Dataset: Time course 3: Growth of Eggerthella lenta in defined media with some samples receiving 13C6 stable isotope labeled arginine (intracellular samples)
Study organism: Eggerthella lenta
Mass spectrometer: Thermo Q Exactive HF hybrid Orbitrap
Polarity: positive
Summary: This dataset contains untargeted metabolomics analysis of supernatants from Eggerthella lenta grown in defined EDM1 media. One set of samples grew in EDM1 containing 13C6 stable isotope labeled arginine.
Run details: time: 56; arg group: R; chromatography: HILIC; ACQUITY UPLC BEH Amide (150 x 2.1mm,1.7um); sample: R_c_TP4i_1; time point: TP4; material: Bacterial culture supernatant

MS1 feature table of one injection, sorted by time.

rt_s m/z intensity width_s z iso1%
215 218.0911 3.6e4 16 - -
215 437.7964 3.5e4 16 - -
215 88.1121 2.8e5 6 - -
215 214.0671 1.6e5 9 - -
215 214.1430 1.1e5 2 - -
215 141.9692 5.8e4 13 - -
215 204.1235 5.0e4 5 - -
215 77.9988 3.9e4 5 - -
215 181.0151 3.5e4 12 - -
215 214.2113 3.4e4 14 - -
215 100.0393 3.3e4 15 - -
216 214.0294 2.1e5 9 - -
216 182.9765 1.5e5 17 - -
216 234.1152 4.6e4 10 - -
216 213.9754 4.3e4 29 - -
216 64.0160 4.2e4 19 - -
216 363.7899 3.7e4 27 - -
216 99.9691 3.5e4 5 - -
217 198.1769 3.1e5 14 - -
217 141.9535 2.0e5 8 - -
217 196.1560 1.3e5 10 - -
217 214.0512 5.5e4 13 - -
217 99.0134 4.8e4 6 - -
217 366.7981 4.3e4 28 - -
217 214.2050 4.2e4 15 - -
217 343.2120 3.9e4 16 - -
217 121.0649 3.5e4 6 - -
217 154.1227 3.1e4 7 - -
217 238.2273 3.1e4 8 - -
217 156.1385 1.7e5 10 - -
217 182.9944 1.7e5 27 - -
217 198.1961 9.1e4 49 - -
217 74.0847 6.3e4 20 - -
217 196.1211 6.2e4 14 - -
217 100.0774 5.7e4 5 - -
217 178.0354 3.4e4 39 - -
217 193.1056 3.3e4 7 - -
217 336.3111 3.1e4 6 - -
218 233.1219 4.6e4 4 - -
218 214.0448 4.5e4 13 - -
218 110.0602 3.6e4 38 - -
219 223.0544 4.3e4 12 - -
220 241.2281 4.1e4 30 - -
221 214.1500 1.9e5 9 - -
221 215.1051 1.1e5 12 - -
221 214.1299 4.8e4 6 - -
221 165.1138 4.0e4 8 - -
222 140.9668 5.6e4 4 - -
224 214.1226 7.9e4 9 - -
225 99.0137 8.6e4 8 - -
225 459.8352 4.7e4 10 - -
225 198.1768 2.4e5 8 - -
225 115.9642 9.0e4 7 - -
225 218.0912 4.2e4 15 - -
225 166.1230 4.0e4 9 - -
225 227.2197 4.0e4 5 - -
225 198.2357 3.2e4 7 - -
225 155.1545 3.1e4 4 - -
226 116.1071 3.8e5 29 - -
226 214.1465 2.8e5 7 1 14
226 141.9523 1.7e5 9 - -
226 141.9658 1.4e5 2 - -
226 74.0940 1.2e5 11 - -
226 196.2195 7.4e4 77 - -
226 214.9769 7.3e4 7 - -
226 213.2079 6.6e4 3 - -
226 159.0267 4.4e4 24 - -
226 99.9690 3.7e4 10 - -
226 482.4052 3.1e4 4 - -
226 213.8686 3.7e4 14 - -
226 328.2482 3.3e4 5 - -
227 255.0062 7.2e4 8 - -
227 214.0527 5.9e4 11 - -
227 141.9717 3.3e4 7 - -
228 213.9801 1.9e5 8 - -
228 197.1678 1.0e5 13 - -
228 359.9105 8.8e4 8 - -
228 167.0896 4.6e4 36 - -
228 233.1218 4.4e4 11 - -
228 193.1055 3.5e4 5 - -
228 432.2382 3.4e4 4 - -
228 135.1018 3.3e4 44 - -
228 109.0225 3.3e4 11 - -
228 99.0135 5.3e4 7 - -
228 176.1438 4.0e4 35 - -
228 88.0216 3.3e4 20 - -
229 212.1649 3.5e4 5 - -
230 119.1261 4.0e5 7 - -
230 96.9610 1.0e5 16 - -
230 230.2475 4.9e4 21 - -
230 258.8859 4.7e4 17 - -
230 196.1505 4.3e4 8 - -
230 187.9813 3.4e4 3 - -
230 193.1696 3.3e4 16 - -
230 214.0283 1.3e5 2 - -
230 196.2215 7.6e4 5 - -
230 209.9459 6.2e4 64 - -
230 146.0965 3.8e4 50 - -
230 337.1213 3.6e4 3 - -
230 432.8229 3.1e4 9 - -
231 214.0348 2.2e5 6 - -
231 114.1279 1.4e5 170 - -
231 338.3419 7.4e4 11 - -
231 141.9910 5.7e4 6 - -
231 93.0403 4.5e4 41 - -
231 408.3688 3.6e4 5 - -
231 165.1138 3.5e4 22 - -
231 183.9621 3.3e4 14 - -
232 198.1769 2.8e5 10 - -
232 213.2129 1.4e5 8 - -
232 182.9777 1.1e5 9 - -
232 213.9745 3.7e4 10 - -
232 141.9535 2.2e5 12 - -
232 214.1496 2.2e5 7 - -
232 214.9720 1.5e5 12 - -
232 196.1560 1.0e5 23 - -
232 141.9285 6.0e4 20 - -
232 233.1220 4.9e4 18 - -
232 182.9414 4.6e4 10 - -
232 210.1849 4.1e4 23 - -
232 200.1849 3.6e4 8 - -
232 424.3631 3.3e4 13 - -
232 536.1654 3.2e4 10 - -
233 183.9849 9.6e4 14 - -
233 320.2796 5.7e4 20 - -
233 302.9160 3.3e4 4 - -
233 139.9926 3.2e4 6 - -
234 214.9773 7.8e4 6 - -
234 223.0543 4.9e4 23 - -
234 80.0496 4.1e4 34 - -
234 145.1701 3.4e4 7 - -
234 154.1228 3.1e4 12 - -
235 214.1155 1.5e5 10 - -
235 215.1041 9.1e4 7 - -
235 268.1395 3.1e4 5 - -
235 304.2846 1.0e5 15 - -
235 213.2077 7.2e4 5 - -
235 99.0137 5.8e4 10 - -
236 196.1223 3.3e4 8 - -
236 214.0706 3.2e5 4 - -
236 214.1445 2.3e5 13 - -
236 196.1525 8.0e4 7 - -
236 182.9695 5.1e4 21 - -
236 106.0500 3.4e4 4 - -
236 193.1055 3.3e4 5 - -
237 214.1225 7.1e4 11 - -
237 148.0984 3.4e4 7 - -
238 214.0535 6.2e4 9 - -
238 77.9988 3.9e4 12 - -
239 214.1274 8.6e4 12 - -
239 196.1886 4.1e4 7 - -
239 297.9174 4.4e4 9 - -
239 302.2692 3.6e4 5 - -
240 197.1679 1.0e5 12 - -
240 214.2051 5.1e4 20 - -
240 197.0014 4.9e4 22 - -
240 482.4059 4.3e4 6 - -
240 110.0602 4.1e4 42 - -
240 197.9800 3.4e4 12 - -
240 196.1446 3.3e4 9 - -
240 371.3159 3.2e4 13 - -
240 214.1469 2.7e5 9 - -
240 177.9801 4.5e4 17 - -
240 64.0160 3.3e4 17 - -
241 442.2899 3.2e4 6 - -
242 214.1090 4.0e5 4 - -
242 192.1019 2.0e5 190 1 21
242 141.9523 1.8e5 24 - -
242 142.0040 1.7e5 28 - -
242 115.9642 8.8e4 25 - -
242 214.0567 8.4e4 20 - -
242 196.1868 8.2e4 6 - -
242 141.9692 7.1e4 5 - -
242 234.1152 5.1e4 23 - -
242 99.9691 3.9e4 9 - -
242 245.1142 3.8e4 5 - -
242 161.9734 3.4e4 12 - -
242 420.3189 3.3e4 4 - -
243 196.1596 2.4e5 165 - -
243 190.1437 1.6e5 6 - -
243 182.9758 1.5e5 34 - -
243 144.9754 5.6e4 5 - -
243 313.1434 4.9e4 26 - -
243 168.9198 4.1e4 37 - -
243 181.1701 4.0e4 8 - -
243 320.8841 3.6e4 9 - -
243 187.0168 3.1e4 5 - -
243 159.1211 1.6e5 233 - -
243 215.1045 1.1e5 15 - -
243 441.7884 6.4e4 11 - -
243 460.2698 4.8e4 35 - -
243 432.8229 4.0e4 5 - -
243 119.9753 3.6e4 14 - -
244 214.0312 2.9e5 22 1 14
244 198.1769 2.6e5 10 - -
244 214.9772 1.1e5 6 - -
244 213.2076 1.0e5 5 - -
244 197.1680 9.1e4 5 - -
244 331.9159 6.5e4 33 - -
244 218.0911 4.4e4 8 - -
